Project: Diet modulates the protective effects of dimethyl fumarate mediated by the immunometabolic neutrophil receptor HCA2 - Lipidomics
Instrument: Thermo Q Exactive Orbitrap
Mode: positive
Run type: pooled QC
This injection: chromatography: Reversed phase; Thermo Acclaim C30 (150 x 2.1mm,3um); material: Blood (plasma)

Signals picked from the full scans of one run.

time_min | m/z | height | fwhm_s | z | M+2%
12.55 | 970.573 | 1.5e6 | 17 | 1 | 23
12.55 | 919.575 | 1.1e6 | 17 | 1 | -
12.55 | 621.449 | 9.1e5 | 17 | 1 | -
12.55 | 892.557 | 9.0e5 | 17 | 1 | 38
12.55 | 916.601 | 7.4e5 | 14 | 1 | -
12.55 | 1038.561 | 7.2e5 | 17 | 1 | -
12.55 | 383.315 | 5.9e5 | 17 | - | -
12.55 | 1106.550 | 4.6e5 | 17 | - | -
12.55 | 256.300 | 3.5e5 | 52 | - | -
12.55 | 657.581 | 3.2e5 | 11 | - | -
12.55 | 945.593 | 2.4e5 | 15 | - | -
12.55 | 900.568 | 1.9e5 | 11 | - | -
12.64 | 807.635 | 6.5e6 | 17 | 1 | 13
12.64 | 848.651 | 3.8e6 | 23 | 1 | 13
12.64 | 875.624 | 7.6e5 | 14 | 1 | -
12.64 | 870.635 | 7.4e5 | 14 | 1 | -
12.64 | 1279.823 | 3.9e5 | 23 | - | -
12.64 | 1168.731 | 3.3e5 | 11 | - | -
12.70 | 1473.916 | 8.5e6 | 14 | 1 | 38
12.70 | 862.628 | 4.1e6 | 29 | 1 | -
12.70 | 1500.852 | 1.3e6 | 11 | 1 | -
12.70 | 934.690 | 1.1e6 | 14 | 1 | -
12.70 | 761.922 | 9.1e5 | 11 | - | -
12.70 | 1438.879 | 6.0e5 | 11 | 1 | -
12.70 | 1169.234 | 2.1e5 | 11 | - | -
12.73 | 615.496 | 5.0e6 | 11 | 1 | -
12.73 | 781.621 | 4.1e6 | 12 | 1 | -
12.73 | 794.602 | 3.1e6 | 14 | 1 | -
12.73 | 852.570 | 3.0e6 | 14 | 1 | -
12.73 | 610.541 | 1.7e6 | 12 | 1 | -
12.73 | 575.503 | 1.5e6 | 12 | - | -
12.73 | 1155.727 | 5.8e5 | 12 | - | -
12.79 | 641.512 | 2.8e6 | 14 | - | -
12.79 | 820.620 | 2.7e6 | 18 | 1 | -
12.79 | 1404.107 | 2.4e6 | 11 | - | -
12.79 | 1622.197 | 2.1e6 | 9 | 1 | -
12.79 | 716.595 | 1.1e6 | 14 | - | -
12.79 | 869.561 | 1.1e6 | 38 | - | -
12.79 | 960.706 | 1.0e6 | 11 | 1 | -
12.79 | 1569.229 | 1.0e6 | 17 | - | -
12.79 | 1550.531 | 6.5e5 | 9 | - | -
12.84 | 1550.207 | 7.5e6 | 12 | 1 | 46
12.84 | 1572.190 | 5.6e6 | 14 | 1 | 77
12.84 | 754.574 | 5.4e6 | 15 | 1 | 17
12.84 | 1429.120 | 4.4e6 | 15 | 1 | 52
12.84 | 826.571 | 4.1e6 | 28 | 1 | 20
12.84 | 636.556 | 4.1e6 | 15 | 1 | -
12.84 | 1624.219 | 3.8e6 | 21 | 1 | 59
12.84 | 728.559 | 3.7e6 | 14 | 1 | -
12.84 | 601.517 | 3.3e6 | 15 | 1 | -
12.84 | 1217.911 | 2.1e6 | 18 | 1 | -
12.84 | 1191.392 | 1.9e6 | 12 | 2 | -
12.84 | 613.556 | 1.7e6 | 15 | 1 | -
12.84 | 1517.168 | 1.5e6 | 12 | - | -
12.84 | 1582.206 | 1.4e6 | 18 | 1 | 94
12.84 | 1218.412 | 1.4e6 | 18 | - | -
12.84 | 847.663 | 1.3e6 | 28 | - | -
12.84 | 1620.193 | 1.3e6 | 11 | - | -
12.84 | 1234.381 | 1.2e6 | 18 | 1 | -
12.84 | 1560.228 | 1.1e6 | 15 | 1 | -
12.84 | 1565.166 | 9.9e5 | 11 | - | -
12.84 | 752.528 | 7.3e5 | 24 | - | -
12.84 | 1267.377 | 6.9e5 | 18 | - | -
12.84 | 1539.040 | 6.4e5 | 17 | - | -
12.84 | 1656.163 | 5.7e5 | 18 | - | -
12.88 | 1193.410 | 4.4e6 | 15 | 2 | -
12.88 | 850.630 | 3.4e6 | 18 | 1 | 22
12.88 | 799.606 | 2.9e6 | 18 | 2 | -
12.88 | 1542.182 | 2.9e6 | 11 | 1 | 48
12.88 | 1585.700 | 2.0e6 | 11 | - | -
12.88 | 2026.002 | 1.3e6 | 12 | 2 | -
12.88 | 1981.514 | 1.3e6 | 12 | - | -
12.88 | 2060.495 | 1.1e6 | 12 | - | -
12.88 | 1627.683 | 1.0e6 | 15 | 2 | -
12.88 | 1642.197 | 9.8e5 | 18 | - | -
12.88 | 1596.185 | 9.6e5 | 27 | 1 | -
12.88 | 1629.194 | 8.8e5 | 15 | - | -
12.88 | 1590.222 | 8.2e5 | 15 | - | -
12.88 | 1680.209 | 6.7e5 | 18 | - | -
12.88 | 1597.721 | 6.7e5 | 15 | - | -
12.88 | 872.567 | 6.6e5 | 28 | - | -
12.93 | 788.677 | 8.2e6 | 18 | 1 | 13
12.93 | 1666.193 | 7.2e6 | 18 | 1 | 52
12.93 | 826.630 | 5.8e6 | 21 | 1 | 12
12.93 | 2385.815 | 3.6e6 | 15 | 1 | -
12.93 | 1632.201 | 2.7e6 | 15 | 2 | -
12.93 | 1992.009 | 2.6e6 | 12 | 2 | -
12.93 | 2004.033 | 2.5e6 | 12 | 2 | -
12.93 | 788.736 | 2.5e6 | 18 | 1 | -
12.93 | 1611.728 | 2.4e6 | 15 | 2 | -
12.93 | 1587.216 | 2.2e6 | 15 | 2 | -
12.93 | 2039.031 | 2.2e6 | 12 | - | -
12.93 | 1609.733 | 2.0e6 | 12 | 2 | -
12.93 | 1666.694 | 1.9e6 | 15 | 1 | -
12.93 | 2039.536 | 1.3e6 | 12 | - | -
12.93 | 1643.728 | 1.3e6 | 12 | 2 | -
12.93 | 788.476 | 1.2e6 | 24 | - | -
12.93 | 990.704 | 1.2e6 | 9 | - | -
12.93 | 1246.887 | 1.1e6 | 24 | 2 | -
12.93 | 2035.005 | 1.1e6 | 15 | - | -
12.93 | 2454.804 | 1.0e6 | 12 | - | -
12.93 | 770.570 | 1.0e6 | 15 | - | -
12.93 | 810.676 | 9.6e5 | 24 | - | -
12.93 | 2061.006 | 9.5e5 | 12 | - | -
12.93 | 801.112 | 9.0e5 | 18 | - | -
12.93 | 1678.219 | 8.2e5 | 12 | - | -
12.93 | 1652.232 | 7.4e5 | 12 | - | -
12.93 | 1662.184 | 7.2e5 | 12 | - | -
12.93 | 780.590 | 5.6e5 | 27 | - | -
12.98 | 1621.260 | 8.6e6 | 15 | 1 | 63
12.98 | 1215.930 | 4.4e6 | 15 | 2 | -
12.98 | 811.099 | 3.9e6 | 24 | 1 | -
12.98 | 1238.397 | 3.7e6 | 21 | 2 | -
12.98 | 1272.389 | 2.1e6 | 21 | 2 | -
12.98 | 1249.923 | 1.4e6 | 15 | 2 | -
12.98 | 1284.419 | 1.4e6 | 9 | - | -
12.98 | 1689.244 | 1.2e6 | 12 | - | -
12.98 | 1639.703 | 1.1e6 | 12 | 1 | 105
12.98 | 1734.181 | 1.1e6 | 27 | 1 | 73
12.98 | 1683.187 | 9.5e5 | 12 | 1 | -
12.98 | 742.610 | 8.1e5 | 35 | - | -
12.98 | 1233.381 | 8.0e5 | 21 | 2 | -
12.98 | 1306.384 | 8.0e5 | 21 | 2 | -
12.98 | 1245.412 | 7.4e5 | 12 | 2 | -
12.98 | 1234.888 | 7.2e5 | 21 | 2 | -
12.98 | 1301.871 | 6.8e5 | 15 | - | -
12.98 | 845.091 | 6.4e5 | 18 | - | -
13.04 | 901.637 | 1.9e6 | 19 | 1 | -
13.04 | 892.602 | 1.4e6 | 32 | 1 | -
13.04 | 822.124 | 1.2e6 | 15 | - | -
13.04 | 751.525 | 1.1e6 | 33 | - | -
13.04 | 960.591 | 7.1e5 | 15 | 1 | -
13.04 | 848.614 | 6.6e5 | 23 | - | -
13.04 | 849.619 | 6.6e5 | 17 | - | -
13.04 | 879.084 | 5.5e5 | 21 | - | -
13.04 | 1340.380 | 4.3e5 | 16 | 2 | -
13.04 | 1279.402 | 3.9e5 | 13 | - | -
13.09 | 864.648 | 4.4e6 | 20 | 1 | 19
13.09 | 946.574 | 3.4e6 | 23 | 1 | 13
13.09 | 868.555 | 2.2e6 | 30 | - | -
13.09 | 895.577 | 2.0e6 | 32 | 1 | 13
13.09 | 1014.562 | 1.6e6 | 23 | 1 | -
13.09 | 1082.548 | 8.9e5 | 20 | 1 | -
13.09 | 870.558 | 8.4e5 | 30 | 1 | -
13.09 | 936.544 | 5.5e5 | 20 | - | -
13.09 | 1004.529 | 5.0e5 | 12 | 1 | -
13.09 | 969.624 | 4.5e5 | 14 | - | -
13.09 | 1177.581 | 2.6e5 | 14 | - | -
13.14 | 1593.244 | 8.7e5 | 9 | - | -
13.14 | 886.628 | 6.4e5 | 19 | 1 | -
13.14 | 764.641 | 6.3e5 | 14 | 1 | -
13.14 | 984.707 | 5.5e5 | 14 | - | -
13.14 | 1150.536 | 5.1e5 | 16 | - | -
13.14 | 1189.790 | 4.6e5 | 11 | 1 | -
13.14 | 1028.575 | 3.8e5 | 19 | - | -
13.14 | 686.574 | 3.5e5 | 11 | - | -
13.14 | 1096.567 | 3.2e5 | 16 | 1 | -
13.14 | 734.605 | 3.2e5 | 25 | - | -
13.14 | 803.662 | 3.1e5 | 11 | - | -
13.14 | 876.570 | 2.7e5 | 43 | - | -
13.20 | 804.631 | 1.6e6 | 16 | 1 | -
13.20 | 929.733 | 9.3e5 | 14 | 1 | -
13.20 | 691.529 | 7.2e5 | 16 | 1 | -
13.20 | 1482.907 | 7.1e5 | 16 | 1 | 82
13.20 | 1504.888 | 4.9e5 | 13 | 1 | 81
13.20 | 1499.933 | 4.6e5 | 14 | 1 | 85
13.20 | 824.107 | 4.1e5 | 10 | - | -
13.20 | 782.654 | 3.9e5 | 14 | - | -
13.20 | 902.589 | 2.9e5 | 24 | - | -
13.20 | 1650.226 | 2.2e5 | 11 | 1 | -
13.20 | 781.559 | 2.1e5 | 26 | - | -
13.20 | 938.544 | 2.0e5 | 19 | - | -
13.24 | 730.576 | 2.7e6 | 13 | 1 | 12
13.24 | 589.556 | 1.1e6 | 13 | 1 | -
13.24 | 752.558 | 7.3e5 | 10 | 1 | -
13.24 | 894.568 | 4.2e5 | 27 | - | -
13.24 | 774.542 | 3.7e5 | 12 | - | -
13.24 | 663.572 | 2.6e5 | 19 | - | -
13.24 | 884.575 | 2.6e5 | 25 | - | -
13.24 | 918.619 | 2.5e5 | 19 | - | -
13.24 | 1628.251 | 2.4e5 | 16 | 1 | -
13.24 | 1421.206 | 2.4e5 | 10 | - | -
13.24 | 1037.611 | 2.1e5 | 16 | - | -
13.24 | 804.552 | 2.1e5 | 26 | - | -
13.27 | 807.636 | 7.3e6 | 19 | 1 | 14
13.27 | 822.636 | 4.5e6 | 21 | 1 | -
13.27 | 860.614 | 4.1e6 | 16 | 1 | -
13.27 | 1398.150 | 3.8e6 | 12 | 1 | 46
13.27 | 904.602 | 3.5e6 | 19 | 1 | 14
13.27 | 698.256 | 2.9e6 | 10 | 1 | 45
13.27 | 778.619 | 2.1e6 | 12 | 1 | -
13.27 | 778.577 | 2.0e6 | 12 | 1 | -
13.27 | 1424.165 | 1.5e6 | 12 | 1 | 40
13.27 | 844.619 | 1.1e6 | 19 | 1 | -
13.27 | 875.624 | 9.4e5 | 19 | 1 | 13
13.27 | 756.636 | 7.9e5 | 12 | 1 | -
13.27 | 972.591 | 7.2e5 | 42 | 1 | 27
13.27 | 928.602 | 6.9e5 | 19 | 1 | 23
13.27 | 990.704 | 6.2e5 | 16 | - | -
13.27 | 1395.188 | 5.3e5 | 10 | 1 | -
